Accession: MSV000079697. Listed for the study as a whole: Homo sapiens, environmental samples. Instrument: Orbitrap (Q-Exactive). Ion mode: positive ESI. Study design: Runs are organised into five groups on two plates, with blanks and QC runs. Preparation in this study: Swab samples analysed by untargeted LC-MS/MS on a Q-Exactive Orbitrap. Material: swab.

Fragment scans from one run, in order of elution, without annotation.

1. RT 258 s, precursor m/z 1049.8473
126.0527 | 16
240.2319 | 12
262.2138 | 18
263.2171 | 3
307.2716 | 20
308.2748 | 4
365.2773 | 100
366.2804 | 20
707.5649 | 9
708.5673 | 4

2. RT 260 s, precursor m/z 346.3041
240.2320 | 32
241.2117 | 3
241.2352 | 59
242.2149 | 4
242.2381 | 100
243.2407 | 15

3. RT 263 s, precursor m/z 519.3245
81.0704 | 62
93.0704 | 48
95.0859 | 64
99.0445 | 63
107.0857 | 91
109.0651 | 47
109.1015 | 61
123.0807 | 52
125.0962 | 100
184.0730 | 81

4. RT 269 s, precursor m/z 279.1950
81.0705 | 83
95.0496 | 40
95.0860 | 83
99.0445 | 100
107.0859 | 43
109.0651 | 39
109.1016 | 52
149.0234 | 55
193.0859 | 37
279.1986 | 81

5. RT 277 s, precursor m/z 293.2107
81.0705 | 36
93.0703 | 35
95.0496 | 35
95.0860 | 38
107.0858 | 48
109.1015 | 32
125.0962 | 33
149.0960 | 51
151.1118 | 47
275.2002 | 100

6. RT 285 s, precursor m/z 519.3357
81.0704 | 7
93.0704 | 5
95.0861 | 7
107.0858 | 9
109.0651 | 6
109.1014 | 6
119.0855 | 5
123.0808 | 5
125.0962 | 9
519.3342 | 100

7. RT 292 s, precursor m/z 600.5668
230.2477 | 4
268.2632 | 100
269.2665 | 21
371.3264 | 12
372.3298 | 3

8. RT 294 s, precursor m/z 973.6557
268.2633 | 100
269.2665 | 19
371.3264 | 14
372.3298 | 3

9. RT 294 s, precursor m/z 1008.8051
268.2633 | 100
269.2666 | 28
270.2696 | 3
371.3264 | 21
372.3300 | 9

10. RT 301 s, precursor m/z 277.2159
81.0705 | 100
93.0703 | 90
95.0860 | 84
105.0702 | 64
107.0858 | 84
109.1015 | 56
119.0857 | 50
121.1013 | 70
135.1168 | 64
149.0233 | 58

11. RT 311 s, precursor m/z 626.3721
90.0555 | 28
95.0859 | 4
142.9385 | 14
227.1269 | 4
227.2005 | 7
272.2217 | 6
355.1523 | 100
356.1556 | 20
357.1483 | 7
547.3815 | 4

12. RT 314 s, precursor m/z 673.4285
89.0602 | 6
95.0860 | 3
133.0861 | 5
142.9386 | 8
227.2004 | 7
228.2041 | 4
258.2789 | 14
399.1786 | 100
400.1819 | 21
401.1780 | 5

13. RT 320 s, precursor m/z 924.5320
89.0602 | 3
227.2003 | 7
228.2037 | 3
385.2921 | 100
386.2954 | 23
429.3183 | 20
430.3218 | 5
465.2488 | 5

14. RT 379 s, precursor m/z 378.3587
85.1027 | 17
87.0456 | 12
89.0613 | 100
107.0719 | 8
133.0879 | 33
151.0988 | 57
152.1024 | 5
195.1261 | 12
361.3381 | 12
363.3102 | 15

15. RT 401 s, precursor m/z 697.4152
87.0922 | 2
112.0884 | 3
486.3845 | 3
529.4064 | 2
573.4332 | 25
574.4371 | 6
601.4843 | 3
617.4594 | 100
618.4628 | 43
619.4650 | 6

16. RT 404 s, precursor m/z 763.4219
85.0773 | 3
89.0610 | 3
117.0925 | 3
529.4067 | 13
530.4211 | 2
573.4332 | 9
643.4742 | 13
644.4796 | 5
684.5754 | 3
763.4238 | 100

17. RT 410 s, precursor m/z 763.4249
87.0450 | 2
89.0611 | 2
112.0879 | 4
117.0921 | 4
529.4069 | 14
530.4160 | 2
573.4310 | 9
643.4745 | 11
644.4905 | 5
763.4236 | 100

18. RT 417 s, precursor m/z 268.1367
81.0712 | 24
89.0611 | 48
95.0870 | 27
98.9846 | 100
133.0876 | 39
185.0024 | 23
195.1229 | 71
223.1208 | 32
227.1073 | 25
268.1358 | 34

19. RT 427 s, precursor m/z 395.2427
116.9728 | 6
173.0127 | 12
174.9917 | 5
189.0085 | 14
303.2348 | 13
331.1840 | 16
349.1934 | 15
349.2404 | 42
350.2437 | 13
395.2407 | 100

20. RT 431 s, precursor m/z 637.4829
177.1303 | 15
233.1898 | 67
295.1744 | 20
349.2173 | 23
395.2286 | 15
433.2827 | 20
563.4127 | 27
564.4231 | 15
619.4713 | 100
620.4742 | 45

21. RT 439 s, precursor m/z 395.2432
85.0770 | 3
174.9915 | 3
189.0081 | 8
203.0231 | 3
303.2356 | 12
331.1836 | 7
349.1952 | 10
349.2410 | 35
350.2440 | 8
395.2405 | 100

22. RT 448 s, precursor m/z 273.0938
90.0555 | 59
109.0775 | 7
110.0726 | 8
150.1045 | 12
165.0107 | 20
167.0087 | 11
174.0085 | 26
176.0092 | 12
232.0730 | 10
273.0939 | 100

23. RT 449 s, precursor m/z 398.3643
83.0866 | 7
89.0608 | 3
97.1021 | 4
121.9677 | 9
133.0873 | 4
147.0667 | 4
296.2997 | 8
309.2784 | 100
310.2818 | 28
398.3632 | 36

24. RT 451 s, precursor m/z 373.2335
80.9490 | 5
90.9772 | 86
96.9653 | 4
112.0881 | 6
112.9551 | 4
283.2627 | 59
284.2712 | 19
327.2271 | 100
328.2360 | 29
373.2370 | 41

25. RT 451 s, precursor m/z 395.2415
90.9772 | 33
158.9661 | 18
191.1089 | 4
206.1201 | 12
303.2339 | 12
349.2340 | 37
350.2426 | 6
355.1548 | 3
357.1706 | 4
395.2410 | 100

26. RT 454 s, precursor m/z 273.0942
90.0555 | 45
110.0727 | 7
124.0887 | 6
146.9995 | 9
150.1045 | 10
165.0107 | 25
167.0066 | 10
174.0085 | 27
176.0069 | 13
273.0940 | 100

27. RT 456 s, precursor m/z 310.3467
83.0869 | 6
89.0611 | 9
90.9781 | 8
97.1027 | 7
107.9672 | 19
109.1026 | 2
110.0726 | 3
133.0871 | 6
239.1529 | 6
310.3465 | 100

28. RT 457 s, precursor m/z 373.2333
90.9772 | 63
112.0881 | 3
157.8228 | 2
283.2632 | 51
284.2657 | 19
285.2701 | 3
327.1922 | 5
327.2268 | 100
328.2303 | 20
329.2470 | 3

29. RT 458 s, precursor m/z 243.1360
90.9772 | 12
107.9671 | 43
120.0572 | 11
136.0869 | 11
161.0821 | 80
179.0926 | 25
202.1087 | 100
220.1226 | 56
226.1799 | 16
243.1373 | 53

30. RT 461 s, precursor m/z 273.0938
90.0555 | 35
110.0727 | 6
112.0887 | 5
150.1044 | 7
165.0090 | 10
167.0088 | 6
174.0087 | 15
176.0094 | 7
233.0794 | 5
273.0943 | 100

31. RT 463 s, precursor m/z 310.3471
83.0868 | 6
85.1026 | 2
89.0610 | 4
90.9781 | 7
97.1027 | 8
107.9683 | 11
111.1181 | 3
133.0876 | 4
239.1528 | 6
310.3467 | 100

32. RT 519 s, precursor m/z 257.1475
140.0681 | 100
141.0732 | 3
197.8934 | 9
200.9201 | 3
215.9032 | 4
217.9614 | 7
228.9162 | 3
234.9559 | 10
253.8857 | 8
257.1473 | 12

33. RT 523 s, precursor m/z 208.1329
84.9603 | 21
149.0597 | 83
150.0659 | 12
174.9873 | 15
184.9692 | 60
185.9283 | 29
192.1044 | 13
203.9384 | 100
204.9414 | 6
208.1363 | 69

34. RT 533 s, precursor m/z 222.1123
113.9640 | 35
119.0496 | 22
141.9587 | 24
155.9746 | 88
156.9827 | 42
159.9690 | 37
177.9564 | 74
200.0165 | 35
200.9722 | 100
222.1158 | 57

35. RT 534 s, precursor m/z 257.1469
84.9606 | 3
140.0681 | 100
141.0730 | 3
194.9446 | 2
197.8932 | 3
200.9205 | 3
215.9039 | 3
217.9627 | 8
234.9552 | 12
253.8838 | 7

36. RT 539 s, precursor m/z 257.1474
140.0681 | 100
141.0728 | 4
197.8924 | 3
200.9205 | 4
213.8878 | 3
215.9046 | 8
217.9616 | 7
234.9557 | 12
253.8849 | 8
257.1511 | 11
